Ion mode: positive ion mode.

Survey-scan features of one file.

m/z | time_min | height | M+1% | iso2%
114.965 | 7.18 | 1.4e1 | - | -
129.953 | 7.19 | 6.1e0 | - | -
236.949 | 7.20 | 7.1e0 | - | -
497.156 | 7.20 | 1.3e1 | - | -
114.973 | 7.20 | 1.2e1 | - | -
139.992 | 7.21 | 1.5e1 | - | -
186.965 | 7.22 | 3.2e1 | - | -
111.523 | 7.22 | 1.7e1 | - | -
102.096 | 7.23 | 1.7e1 | - | -
113.018 | 7.25 | 8.1e0 | - | -
140.964 | 7.25 | 7.1e0 | - | -
184.979 | 7.26 | 1.0e1 | - | -
201.015 | 7.26 | 2.1e1 | - | -
185.991 | 7.26 | 1.7e1 | - | -
143.965 | 7.26 | 1.4e1 | - | -
102.013 | 7.26 | 8.1e0 | - | -
117.941 | 7.26 | 5.9e0 | - | -
182.988 | 7.30 | 2.4e1 | - | -
100.015 | 7.31 | 5.1e0 | - | -
111.988 | 7.32 | 2.0e1 | - | -
156.972 | 7.32 | 1.2e1 | - | -
149.965 | 7.32 | 5.4e0 | - | -
574.138 | 7.34 | 2.0e1 | - | -
111.521 | 7.35 | 1.1e1 | - | -
110.021 | 7.38 | 2.8e1 | - | -
171.990 | 7.38 | 1.3e1 | - | -
184.991 | 7.38 | 1.2e1 | - | -
101.069 | 7.38 | 6.1e0 | - | -
138.978 | 7.39 | 6.1e0 | - | -
139.992 | 7.40 | 1.2e1 | - | -
130.013 | 7.40 | 9.1e0 | - | -
155.005 | 7.41 | 3.2e1 | - | -
141.001 | 7.41 | 8.1e0 | - | -
275.895 | 7.42 | 9.1e0 | - | -
101.078 | 7.42 | 7.6e0 | - | -
115.971 | 7.42 | 1.7e1 | - | -
117.962 | 7.42 | 9.1e0 | - | -
467.279 | 7.43 | 1.2e1 | - | -
142.966 | 7.43 | 9.7e0 | - | -
114.970 | 7.44 | 1.2e1 | - | -
113.017 | 7.44 | 9.1e0 | - | -
101.012 | 7.44 | 7.1e0 | - | -
143.965 | 7.46 | 1.4e1 | - | -
130.010 | 7.47 | 8.1e0 | - | -
156.975 | 7.48 | 1.5e1 | - | -
140.998 | 7.48 | 8.1e0 | - | -
140.959 | 7.48 | 6.6e0 | - | -
158.002 | 7.49 | 2.3e1 | - | -
149.962 | 7.49 | 1.0e1 | - | -
116.966 | 7.49 | 5.9e0 | - | -
182.983 | 7.50 | 2.6e1 | - | -
115.966 | 7.50 | 2.2e1 | - | -
185.988 | 7.50 | 1.4e1 | - | -
125.969 | 7.50 | 6.1e0 | - | -
238.079 | 7.51 | 9.1e0 | - | -
159.971 | 7.52 | 1.1e1 | - | -
285.072 | 7.52 | 6.3e0 | - | -
145.969 | 7.52 | 5.1e0 | - | -
155.005 | 7.53 | 2.9e1 | - | -
111.983 | 7.53 | 2.0e1 | - | -
147.121 | 7.53 | 1.6e1 | - | -
102.092 | 7.53 | 2.3e1 | - | -
223.991 | 7.53 | 5.1e0 | - | -
145.934 | 7.54 | 1.5e1 | - | -
155.975 | 7.54 | 6.4e0 | - | -
155.002 | 7.56 | 2.6e1 | - | -
133.105 | 7.58 | 1.3e1 | - | -
159.121 | 7.59 | 2.4e1 | - | -
110.022 | 7.59 | 2.7e1 | - | -
111.988 | 7.59 | 2.4e1 | - | -
113.016 | 7.59 | 9.1e0 | - | -
177.135 | 7.60 | 3.1e1 | - | -
171.106 | 7.60 | 1.3e1 | - | -
165.126 | 7.61 | 1.4e1 | - | -
112.519 | 7.61 | 9.1e0 | - | -
110.522 | 7.62 | 5.1e0 | - | -
149.951 | 7.63 | 6.1e0 | - | -
130.013 | 7.64 | 1.2e1 | - | -
114.073 | 7.64 | 6.1e0 | - | -
142.959 | 7.64 | 1.2e1 | - | -
114.972 | 7.65 | 1.9e1 | - | -
102.127 | 7.67 | 7.1e0 | - | -
143.046 | 7.67 | 6.1e0 | - | -
121.103 | 7.69 | 1.0e1 | - | -
105.075 | 7.69 | 1.0e1 | - | -
482.239 | 7.70 | 4.5e1 | - | -
197.157 | 7.70 | 4.2e1 | - | -
162.136 | 7.70 | 2.1e1 | - | -
137.139 | 7.70 | 1.2e1 | - | -
236.076 | 7.70 | 8.1e0 | - | -
269.088 | 7.70 | 4.2e1 | - | -
140.997 | 7.72 | 1.0e1 | - | -
102.012 | 7.72 | 6.8e0 | - | -
111.983 | 7.74 | 2.2e1 | - | -
115.970 | 7.75 | 1.8e1 | - | -
111.518 | 7.75 | 1.1e1 | - | -
182.988 | 7.75 | 2.1e1 | - | -
112.961 | 7.75 | 1.3e1 | - | -
201.013 | 7.76 | 2.6e1 | - | -
173.014 | 7.77 | 6.1e0 | - | -
243.889 | 7.78 | 9.1e0 | - | -
158.002 | 7.79 | 1.8e1 | - | -
138.980 | 7.80 | 7.1e0 | - | -
115.967 | 7.81 | 2.3e1 | - | -
449.268 | 7.81 | 7.1e0 | - | -
241.891 | 7.82 | 1.6e1 | - | -
153.970 | 7.82 | 6.5e0 | - | -
112.516 | 7.83 | 6.8e0 | - | -
117.964 | 7.85 | 6.3e0 | - | -
149.957 | 7.86 | 5.1e0 | - | -
169.981 | 7.86 | 1.6e1 | - | -
467.289 | 7.86 | 8.1e0 | - | -
158.004 | 7.90 | 1.8e1 | - | -
102.034 | 7.91 | 1.3e1 | - | -
204.973 | 7.91 | 5.1e0 | - | -
171.996 | 7.91 | 1.4e1 | - | -
257.236 | 7.91 | 1.1e1 | - | -
155.003 | 7.92 | 4.3e1 | - | -
182.987 | 7.92 | 2.5e1 | - | -
258.886 | 7.92 | 8.1e0 | - | -
159.966 | 7.93 | 1.3e1 | - | -
100.009 | 7.93 | 8.1e0 | - | -
139.022 | 7.93 | 5.1e0 | - | -
112.958 | 7.94 | 1.8e1 | - | -
142.968 | 7.94 | 1.4e1 | - | -
102.013 | 7.95 | 1.0e1 | - | -
137.991 | 7.95 | 5.6e0 | - | -
638.247 | 7.96 | 1.9e1 | - | -
110.524 | 7.97 | 7.1e0 | - | -
110.020 | 7.97 | 3.0e1 | - | -
158.007 | 7.97 | 1.5e1 | - | -
145.929 | 7.97 | 8.1e0 | - | -
102.017 | 7.98 | 1.0e1 | - | -
114.976 | 7.98 | 1.0e1 | - | -
117.937 | 7.99 | 6.0e0 | - | -
149.029 | 7.99 | 5.1e0 | - | -
112.521 | 8.01 | 9.5e0 | - | -
337.282 | 8.01 | 6.1e0 | - | -
117.961 | 8.02 | 9.1e0 | - | -
111.989 | 8.02 | 2.9e1 | - | -
155.000 | 8.03 | 3.8e1 | - | -
201.013 | 8.03 | 2.6e1 | - | -
115.971 | 8.03 | 2.0e1 | - | -
102.094 | 8.04 | 1.9e1 | - | -
467.291 | 8.04 | 1.2e1 | - | -
138.984 | 8.04 | 6.1e0 | - | -
131.976 | 8.04 | 5.1e0 | - | -
147.970 | 8.04 | 5.1e0 | - | -
158.010 | 8.05 | 1.9e1 | - | -
576.165 | 8.06 | 3.2e1 | - | -
156.010 | 8.06 | 8.3e0 | - | -
557.173 | 8.06 | 8.1e0 | - | -
182.990 | 8.07 | 2.7e1 | - | -
391.278 | 8.07 | 8.1e0 | - | -
111.514 | 8.08 | 8.8e0 | - | -
393.111 | 8.08 | 4.5e1 | - | -
112.961 | 8.10 | 1.9e1 | - | -
112.517 | 8.10 | 7.1e0 | - | -
117.943 | 8.11 | 6.1e0 | - | -
100.512 | 8.12 | 2.0e1 | - | -
142.965 | 8.12 | 1.3e1 | - | -
113.017 | 8.12 | 8.1e0 | - | -
159.971 | 8.13 | 1.9e1 | - | -
165.990 | 8.13 | 8.1e0 | - | -
183.989 | 8.13 | 7.1e0 | - | -
339.297 | 8.14 | 6.1e0 | - | -
199.991 | 8.16 | 5.1e0 | - | -
111.526 | 8.17 | 8.1e0 | - | -
208.953 | 8.17 | 7.1e0 | - | -
101.509 | 8.17 | 7.1e0 | - | -
126.962 | 8.19 | 7.1e0 | - | -
115.967 | 8.19 | 2.2e1 | - | -
110.522 | 8.19 | 7.1e0 | - | -
117.936 | 8.19 | 6.9e0 | - | -
449.285 | 8.20 | 6.7e0 | - | -
143.045 | 8.20 | 6.1e0 | - | -
102.013 | 8.22 | 6.6e0 | - | -
158.004 | 8.23 | 2.0e1 | - | -
186.962 | 8.24 | 4.3e1 | - | -
117.965 | 8.24 | 1.3e1 | - | -
155.002 | 8.24 | 3.7e1 | - | -
111.987 | 8.24 | 2.1e1 | - | -
258.886 | 8.24 | 1.1e1 | - | -
112.519 | 8.25 | 1.1e1 | - | -
114.969 | 8.25 | 1.0e1 | - | -
176.970 | 8.26 | 9.1e0 | - | -
147.979 | 8.26 | 5.1e0 | - | -
113.018 | 8.27 | 6.1e0 | - | -
101.070 | 8.27 | 5.1e0 | - | -
127.967 | 8.28 | 7.1e0 | - | -
228.202 | 8.29 | 4.9e1 | - | -
182.984 | 8.29 | 2.3e1 | - | -
185.988 | 8.29 | 1.4e1 | - | -
147.974 | 8.30 | 5.1e0 | - | -
130.009 | 8.30 | 1.1e1 | - | -
101.010 | 8.30 | 6.1e0 | - | -
159.966 | 8.31 | 1.5e1 | - | -
116.975 | 8.32 | 5.1e0 | - | -
149.955 | 8.33 | 7.1e0 | - | -
485.307 | 8.34 | 5.1e0 | - | -
